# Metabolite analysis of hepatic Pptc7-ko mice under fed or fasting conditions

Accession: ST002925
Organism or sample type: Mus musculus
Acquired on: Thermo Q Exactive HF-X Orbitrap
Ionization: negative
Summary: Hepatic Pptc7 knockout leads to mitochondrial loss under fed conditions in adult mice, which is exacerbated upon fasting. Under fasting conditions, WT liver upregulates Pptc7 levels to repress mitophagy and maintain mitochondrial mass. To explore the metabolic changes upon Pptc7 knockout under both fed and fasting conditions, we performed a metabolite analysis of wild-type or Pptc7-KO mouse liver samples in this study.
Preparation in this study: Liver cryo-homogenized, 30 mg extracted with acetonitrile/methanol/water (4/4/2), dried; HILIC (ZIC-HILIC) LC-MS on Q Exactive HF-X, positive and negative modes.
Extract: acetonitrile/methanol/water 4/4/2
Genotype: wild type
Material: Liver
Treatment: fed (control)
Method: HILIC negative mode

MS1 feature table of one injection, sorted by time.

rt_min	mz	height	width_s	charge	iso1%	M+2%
2.28	534.820	6.7e5	12	-	-	-
2.29	594.788	8.2e5	22	-	-	-
2.29	234.976	5.3e5	19	-	-	-
2.32	146.907	2.3e6	98	-	-	-
2.32	229.035	1.7e6	24	2	25	-
2.32	148.906	1.0e6	5	-	-	-
2.33	135.970	2.7e6	47	-	-	-
2.33	414.887	1.6e6	40	-	-	-
2.33	396.931	9.9e5	156	-	-	-
2.33	135.065	6.7e5	22	-	-	-
2.33	396.876	5.6e5	47	-	-	-
2.34	97.003	1.5e6	15	-	-	-
2.34	135.043	1.3e6	22	-	-	-
2.34	315.927	1.2e6	51	-	-	-
2.34	183.015	1.1e6	23	-	-	-
2.34	215.042	6.5e5	21	-	-	-
2.35	332.884	1.6e6	52	1	23	14
2.35	314.873	1.6e6	87	-	-	-
2.35	112.014	9.9e5	13	-	-	-
2.35	516.810	8.2e5	24	-	-	-
2.36	336.963	5.0e5	16	-	-	-
2.37	84.950	3.1e6	7	-	-	-
2.37	172.036	9.5e5	14	-	-	-
2.38	147.029	3.3e6	11	-	-	-
2.38	178.071	1.6e6	21	-	-	-
2.39	254.961	3.4e6	138	-	-	-
2.39	85.003	2.0e6	41	-	-	-
2.39	474.853	1.3e6	53	1	30	24
2.39	513.527	9.7e5	11	1	35	-
2.39	167.979	6.3e5	11	-	-	-
2.39	330.901	6.2e5	21	-	-	-
2.39	515.031	5.4e5	14	1	31	-
2.40	254.906	1.2e6	64	-	-	-
2.40	198.061	9.2e5	19	-	-	-
2.40	256.049	7.9e5	16	-	-	-
2.40	226.144	7.1e5	8	-	-	-
2.40	295.041	6.2e5	21	-	-	-
2.40	336.909	1.3e6	55	-	-	-
2.40	456.843	6.9e5	21	-	-	-
2.40	654.808	5.0e5	18	-	-	-
2.41	597.291	8.6e5	15	1	19	-
2.43	107.035	1.0e6	22	-	-	-
2.44	210.060	1.1e6	13	-	-	-
2.44	134.146	6.4e5	17	-	-	-
2.46	209.068	1.7e6	12	-	-	-
2.48	127.896	5.4e5	41	-	-	-
2.48	171.042	2.0e6	14	-	-	-
2.49	115.014	1.7e6	4	-	-	-
2.49	173.039	7.1e5	14	-	-	-
2.50	596.288	2.6e6	15	-	-	-
2.50	237.033	8.1e5	16	-	-	-
2.50	599.262	7.1e5	14	-	-	-
2.50	384.152	5.9e5	8	-	-	-
2.50	370.100	5.4e5	8	-	-	-
2.51	116.024	1.6e6	143	-	-	-
2.51	155.873	5.1e5	56	-	-	-
2.52	213.037	2.9e6	15	1	8	-
2.52	255.047	5.8e5	33	-	-	-
2.55	135.970	2.5e6	25	-	-	-
2.56	123.901	3.7e6	41	-	-	-
2.56	116.933	2.8e6	134	-	-	-
2.56	119.946	1.1e6	29	-	-	-
2.58	115.014	2.7e6	9	-	-	-
2.58	124.001	1.9e6	22	-	-	-
2.58	208.934	1.7e6	27	-	-	-
2.58	132.867	9.0e5	46	-	-	-
2.58	116.971	7.6e5	29	-	-	-
2.58	112.998	7.0e5	13	-	-	-
2.58	210.931	6.5e5	24	-	-	-
2.58	158.870	6.0e5	13	-	-	-
2.59	125.899	1.5e6	44	-	-	-
2.60	130.956	7.1e5	12	-	-	-
2.64	118.058	7.1e5	29	-	-	-
2.64	361.202	6.0e5	16	-	-	-
2.64	134.864	5.6e5	45	-	-	-
2.67	124.001	2.2e6	56	-	-	-
2.67	167.996	1.3e6	17	-	-	-
2.68	163.060	7.5e5	20	-	-	-
2.69	186.113	2.7e6	11	1	10	-
2.69	202.033	5.7e5	15	-	-	-
2.71	163.017	3.2e6	19	1	6	-
2.71	555.272	9.6e5	15	1	36	-
2.75	136.006	1.8e6	18	-	-	-
2.79	276.969	8.3e5	21	-	-	-
2.80	103.003	4.5e6	25	1	4	-
2.81	122.975	2.6e6	50	-	-	-
2.83	594.272	1.3e6	27	-	-	-
2.83	165.076	1.0e6	16	-	-	-
2.84	135.970	2.3e6	10	-	-	-
2.84	225.098	8.5e5	14	-	-	-
2.84	212.987	7.8e5	12	-	-	-
2.84	140.985	5.4e5	14	-	-	-
2.90	313.931	9.2e5	117	-	-	-
2.95	84.950	2.7e6	126	-	-	-
2.95	93.008	1.3e6	113	-	-	-
2.96	91.029	9.6e5	11	-	-	-
2.96	200.128	5.0e5	13	-	-	-
3.00	135.970	2.3e6	3	-	-	-
3.02	347.073	1.7e6	14	1	17	-
3.02	175.024	6.7e5	22	-	-	-
3.03	256.977	6.5e5	17	-	-	-
3.03	154.876	5.8e5	15	-	-	-
3.04	201.113	6.5e5	16	-	-	-
3.06	135.970	2.1e6	2	-	-	-
3.08	371.207	2.5e6	29	-	-	-
3.09	122.975	2.2e6	35	-	-	-
3.09	96.019	7.6e5	18	-	-	-
3.09	117.928	5.4e5	184	-	-	-
3.11	372.211	5.6e5	27	-	-	-
3.12	171.052	8.8e5	19	-	-	-
3.13	116.024	1.7e6	27	-	-	-
3.15	135.970	2.1e6	4	-	-	-
3.15	220.008	1.0e6	23	-	-	-
3.15	136.027	6.6e5	20	-	-	-
3.17	401.082	6.0e5	14	-	-	-
3.18	217.034	1.3e6	23	-	-	-
3.18	153.981	1.3e6	14	-	-	-
3.19	92.024	1.3e6	24	-	-	-
3.22	379.101	1.8e6	14	-	-	-
3.22	304.087	6.7e5	20	-	-	-
3.23	270.047	6.6e5	27	-	-	-
3.23	197.989	6.4e5	18	-	-	-
3.24	281.036	6.9e5	29	-	-	-
3.25	116.928	4.1e6	196	-	-	-
3.25	123.901	1.8e6	33	-	-	-
3.26	119.975	1.4e6	35	-	-	-
3.27	111.019	2.4e6	28	-	-	-
3.27	115.039	1.7e6	25	-	-	-
3.28	407.068	5.9e5	24	-	-	-
3.29	279.039	2.0e6	29	1	14	-
3.29	328.040	5.1e5	23	-	-	-
3.30	303.083	4.7e6	23	-	-	-
3.30	85.003	2.0e6	24	-	-	-
3.30	200.056	1.4e6	22	-	-	-
3.30	140.034	8.8e5	21	-	-	-
3.30	509.114	7.0e5	13	-	-	-
3.31	381.006	4.8e6	23	1	18	-
3.31	110.024	3.6e6	23	1	7	5
3.31	487.132	1.8e6	12	-	-	-
3.31	82.029	9.6e5	27	-	-	-
3.31	303.029	8.6e5	20	-	-	-
3.31	347.047	6.4e5	19	-	-	-
3.31	458.984	6.2e5	20	-	-	-
3.31	353.060	5.2e5	12	-	-	-
3.32	152.034	1.0e6	24	-	-	-
3.32	91.029	9.6e5	13	-	-	-
3.32	208.028	5.5e5	27	-	-	-
3.33	333.094	7.1e5	21	-	-	-
3.35	245.077	1.9e6	19	-	-	-
3.35	264.000	7.4e5	14	-	-	-
3.35	87.061	5.1e5	5	-	-	-
3.39	324.185	7.2e5	39	-	-	-
3.40	169.011	2.5e6	30	1	8	-
3.40	103.039	1.9e6	21	-	-	-
3.41	253.093	5.3e5	16	-	-	-
3.46	171.986	2.0e6	30	-	-	-
3.46	260.974	1.2e6	30	-	-	-
3.46	197.006	5.1e5	23	-	-	-
3.47	301.093	6.2e5	14	-	-	-
3.53	112.051	1.9e6	24	-	-	-
3.53	209.066	5.6e5	22	-	-	-
3.54	115.039	2.0e6	9	-	-	-
3.54	168.015	1.4e6	11	-	-	-
3.54	149.045	5.5e5	22	-	-	-
3.55	885.550	6.8e5	66	-	-	-
3.55	255.089	5.8e5	23	-	-	-
3.57	222.026	2.4e6	44	1	9	-
3.58	91.029	8.7e5	9	-	-	-
3.61	135.970	2.4e6	28	-	-	-
3.61	124.001	1.9e6	8	-	-	-
3.61	215.023	1.0e6	21	-	-	-
3.61	141.989	7.7e5	16	-	-	-
3.61	164.057	6.9e5	22	-	-	-
3.64	142.981	1.5e6	16	-	-	-
3.66	88.011	1.3e6	6	-	-	-
3.66	96.959	1.1e6	19	-	-	-
3.66	91.029	9.1e5	7	-	-	-
3.69	212.023	1.9e6	20	-	-	-
3.72	365.267	5.3e5	104	-	-	-
3.73	124.001	1.9e6	5	-	-	-
3.73	516.289	1.4e6	54	-	-	-
3.73	337.236	6.5e5	189	-	-	-
3.74	135.970	2.4e6	34	-	-	-
3.75	151.144	8.3e5	23	-	-	-
3.75	141.123	5.6e5	3	-	-	-
3.76	85.003	1.8e6	7	-	-	-
3.76	223.082	5.8e5	26	-	-	-
3.77	214.021	2.1e6	26	-	-	-
3.77	116.024	1.7e6	22	-	-	-
3.78	91.029	8.8e5	5	-	-	-
3.78	163.060	8.7e5	49	-	-	-
3.80	116.024	1.6e6	4	-	-	-
3.81	124.001	2.1e6	3	-	-	-
3.81	152.023	1.3e6	25	-	-	-
3.85	137.035	1.1e6	27	-	-	-
3.86	516.282	1.1e6	7	-	-	-
3.86	270.125	5.1e5	11	-	-	-
3.87	85.003	2.0e6	33	-	-	-
3.87	116.024	1.5e6	4	-	-	-
3.87	123.901	1.3e6	10	-	-	-
3.88	210.103	1.8e6	13	1	16	-
3.88	150.905	1.2e6	23	-	-	-
3.88	151.148	5.9e5	4	-	-	-
3.90	117.045	2.0e6	13	1	10	-
3.93	124.001	1.9e6	8	-	-	-
3.96	134.046	1.4e6	45	-	-	-
4.00	124.001	2.0e6	19	-	-	-
4.00	108.019	1.1e6	25	-	-	-
4.00	91.029	9.8e5	9	-	-	-
4.04	325.041	1.5e6	21	1	11	-
4.04	479.009	6.4e5	24	-	-	-
4.15	119.975	1.2e6	53	-	-	-
4.15	206.082	9.6e5	53	-	-	-
4.18	140.908	7.8e5	29	-	-	-
4.18	154.876	6.7e5	36	-	-	-
4.19	146.850	6.4e5	28	-	-	-
4.24	116.024	1.5e6	2	-	-	-
4.24	123.901	1.4e6	14	-	-	-
4.24	140.985	6.6e5	8	-	-	-
4.26	138.055	5.9e5	48	-	-	-
4.28	516.288	1.4e6	21	-	-	-
4.29	135.970	2.1e6	2	-	-	-
4.30	116.024	1.4e6	3	-	-	-
4.31	91.029	9.5e5	7	-	-	-
4.32	78.918	2.0e6	4	-	-	-
4.36	85.003	1.7e6	2	-	-	-
4.37	135.970	2.5e6	5	-	-	-
4.37	142.019	2.3e6	242	-	-	-
4.37	124.001	1.9e6	85	-	-	-
4.37	79.956	1.8e6	24	-	-	-
4.37	244.897	1.3e6	93	-	-	-
4.37	95.979	5.4e5	26	-	-	-
4.38	121.028	1.6e6	41	-	-	-
4.41	87.044	5.7e5	49	-	-	-
4.43	116.024	1.7e6	19	-	-	-
4.45	277.005	6.0e5	61	-	-	-
4.45	131.034	5.7e5	54	-	-	-
4.46	91.029	9.3e5	5	-	-	-
4.47	101.023	1.1e6	133	-	-	-
4.47	166.022	5.2e5	32	-	-	-
4.48	135.970	2.0e6	21	-	-	-
4.51	185.042	1.2e6	62	-	-	-
4.52	188.017	1.3e6	58	-	-	-
4.54	91.029	8.8e5	5	-	-	-
4.59	87.008	1.7e6	3	-	-	-
4.66	87.008	1.6e6	7	-	-	-
4.67	104.042	1.1e6	65	-	-	-
4.73	116.024	1.5e6	8	-	-	-
4.73	91.029	9.3e5	9	-	-	-
4.73	273.947	6.4e5	20	-	-	-
4.74	116.933	1.8e6	3	-	-	-
4.74	85.999	9.1e5	286	-	-	-
4.75	165.894	1.4e6	22	-	-	-
4.75	163.896	1.4e6	21	-	-	-
4.75	167.851	1.4e6	32	-	-	-
4.75	222.764	7.8e5	28	-	-	-
4.75	171.847	6.2e5	27	-	-	-
4.76	252.935	2.5e6	21	1	11	93
4.76	169.849	1.9e6	31	-	-	-
4.76	80.869	1.4e6	5	-	-	-
4.76	78.872	1.3e6	5	-	-	-
4.76	80.962	7.0e5	5	-	-	-
4.76	78.962	6.1e5	7	-	-	-
4.76	80.964	6.0e5	5	-	-	-
4.79	295.067	1.0e6	44	-	-	-
4.79	255.012	7.2e5	54	-	-	-
4.79	224.762	6.2e5	27	-	-	-
4.82	116.024	1.6e6	26	-	-	-
4.82	93.008	1.4e6	81	-	-	-
4.84	91.029	9.4e5	11	-	-	-
4.84	83.013	8.8e5	76	-	-	-
4.89	112.987	3.8e6	89	-	-	-
4.90	208.064	4.7e6	22	-	-	-
4.90	233.030	3.4e6	108	-	-	-
4.90	347.025	1.6e6	29	-	-	-
4.90	408.045	8.3e5	18	-	-	-
4.91	116.933	1.6e6	15	-	-	-
4.91	87.008	1.6e6	23	-	-	-
4.92	111.008	4.0e6	167	-	-	-
4.92	85.003	1.9e6	53	-	-	-
4.92	93.008	1.2e6	5	-	-	-
4.93	328.964	9.8e5	46	-	-	-
4.93	394.115	7.5e5	19	-	-	-
4.93	295.097	6.0e5	21	-	-	-
4.93	468.012	5.0e5	24	-	-	-
4.94	174.011	5.8e5	44	-	-	-
4.94	71.013	2.7e6	81	-	-	-
4.94	313.116	1.1e6	19	-	-	-
4.94	315.087	5.7e5	20	-	-	-
4.98	85.028	9.8e5	83	-	-	-
5.02	145.013	1.5e6	64	-	-	-
5.03	516.280	5.3e5	13	-	-	-
5.04	134.046	1.2e6	25	-	-	-
5.08	135.970	2.2e6	20	-	-	-
5.14	165.879	5.0e5	23	-	-	-
5.14	91.029	1.0e6	12	-	-	-
5.17	116.933	1.5e6	9	-	-	-
5.20	168.013	1.6e6	40	-	-	-
5.21	337.077	5.9e5	28	-	-	-
5.23	135.970	2.3e6	19	-	-	-
5.23	91.029	1.0e6	6	-	-	-
5.24	163.060	4.0e6	22	-	-	-
5.24	116.024	1.7e6	9	-	-	-
5.25	206.066	1.7e6	22	-	-	-
5.26	301.005	2.1e6	23	1	12	-
5.27	199.037	5.7e5	23	-	-	-
5.28	226.056	1.3e6	19	-	-	-
5.31	134.046	1.1e6	31	-	-	-
5.34	119.975	1.1e6	138	-	-	-
5.38	116.933	1.6e6	20	-	-	-
5.38	87.008	1.5e6	120	-	-	-
5.41	116.024	1.7e6	6	-	-	-
5.45	91.029	9.5e5	4	-	-	-
5.47	178.050	1.8e6	98	-	-	-
5.53	91.029	9.4e5	4	-	-	-
5.54	516.281	9.4e5	5	-	-	-
5.56	136.990	1.2e6	50	-	-	-
5.57	91.029	9.4e5	2	-	-	-
5.62	91.029	9.9e5	2	-	-	-
5.65	116.024	1.7e6	18	-	-	-
5.65	91.029	9.5e5	3	-	-	-
5.68	215.023	2.6e6	48	-	-	-
5.73	134.046	1.0e6	88	-	-	-
5.75	116.933	1.5e6	12	-	-	-
5.77	85.003	1.7e6	3	-	-	-
5.80	177.040	1.7e6	18	1	12	-
5.83	597.291	6.4e5	57	1	22	-
5.91	85.003	1.9e6	20	-	-	-
5.91	91.029	1.0e6	5	-	-	-
5.92	116.933	1.4e6	3	-	-	-
5.93	746.514	7.4e5	23	1	48	-
6.00	723.479	9.1e5	28	-	-	-
6.01	114.935	3.4e6	10	-	-	-
6.02	116.024	1.7e6	14	-	-	-
6.04	162.939	1.5e6	277	-	-	-
6.04	71.013	1.5e6	9	-	-	-
6.06	116.933	1.6e6	5	-	-	-
6.06	158.081	1.2e6	81	-	-	-
6.06	91.029	9.7e5	7	-	-	-
6.08	723.516	5.0e5	10	-	-	-
6.09	170.029	6.6e5	14	-	-	-
6.10	98.024	8.4e5	33	-	-	-
6.11	596.288	1.9e6	57	-	-	-
6.11	199.996	1.6e6	67	-	-	-
6.11	723.981	7.8e5	36	-	-	-
6.11	169.036	6.5e5	14	-	-	-
6.11	530.279	5.6e5	59	-	-	-
6.12	84.950	2.8e6	99	-	-	-
6.12	116.933	1.4e6	3	-	-	-
6.12	93.008	1.3e6	139	-	-	-
6.12	96.959	5.0e5	18	-	-	-
6.15	103.039	1.9e6	6	-	-	-
6.15	116.933	1.5e6	7	-	-	-
6.15	722.513	8.9e5	18	-	-	-
6.15	517.283	5.9e5	54	-	-	-
6.15	165.076	5.7e5	28	-	-	-
6.24	116.024	1.5e6	5	-	-	-
6.25	116.927	2.4e6	8	-	-	-
6.25	190.054	1.6e6	23	1	11	-
6.26	786.508	9.8e5	24	1	51	-
6.27	192.069	3.8e6	50	-	-	-
6.28	98.024	1.1e6	10	-	-	-
6.28	91.029	1.0e6	8	-	-	-
6.28	146.850	5.7e5	52	-	-	-
6.29	84.950	2.7e6	6	-	-	-
6.29	116.024	1.7e6	3	-	-	-
6.30	103.039	1.8e6	52	-	-	-
6.30	191.019	1.4e6	85	-	-	-
6.31	98.024	1.4e6	3	-	-	-
6.31	116.933	1.5e6	4	-	-	-
6.32	792.548	1.2e6	24	-	-	-
6.35	162.982	1.8e6	325	-	-	-
6.35	91.029	9.6e5	3	-	-	-
6.36	765.526	4.6e6	21	-	-	-
6.36	135.970	2.7e6	55	-	-	-
6.36	769.552	5.1e5	30	-	-	-
6.39	114.935	3.6e6	31	-	-	-
6.40	116.927	2.4e6	14	-	-	-
6.40	485.282	9.7e5	54	1	38	-
6.41	135.970	2.5e6	14	-	-	-
6.41	848.541	1.0e6	17	-	-	-
6.42	88.039	1.1e6	20	-	-	-
6.45	91.029	9.3e5	8	-	-	-
6.46	98.024	2.2e6	16	-	-	-
6.46	760.492	2.2e6	19	1	46	-
6.46	116.024	1.8e6	10	1	8	-
6.46	846.523	6.2e5	20	-	-	-
6.46	724.485	5.9e5	65	-	-	-
6.50	844.511	2.1e6	13	1	51	-
6.50	752.524	5.0e5	9	1	51	-
6.53	116.933	1.6e6	8	-	-	-
6.54	85.003	1.9e6	25	-	-	-
6.55	737.496	1.3e6	14	-	-	-
6.55	820.511	1.1e6	13	-	-	-
6.57	736.492	2.8e6	14	-	-	-
6.57	197.031	1.8e6	31	-	-	-
6.57	821.514	5.2e5	12	-	-	-
6.60	208.064	6.8e5	26	-	-	-
6.60	516.282	6.5e5	5	-	-	-
6.60	146.850	5.6e5	15	-	-	-
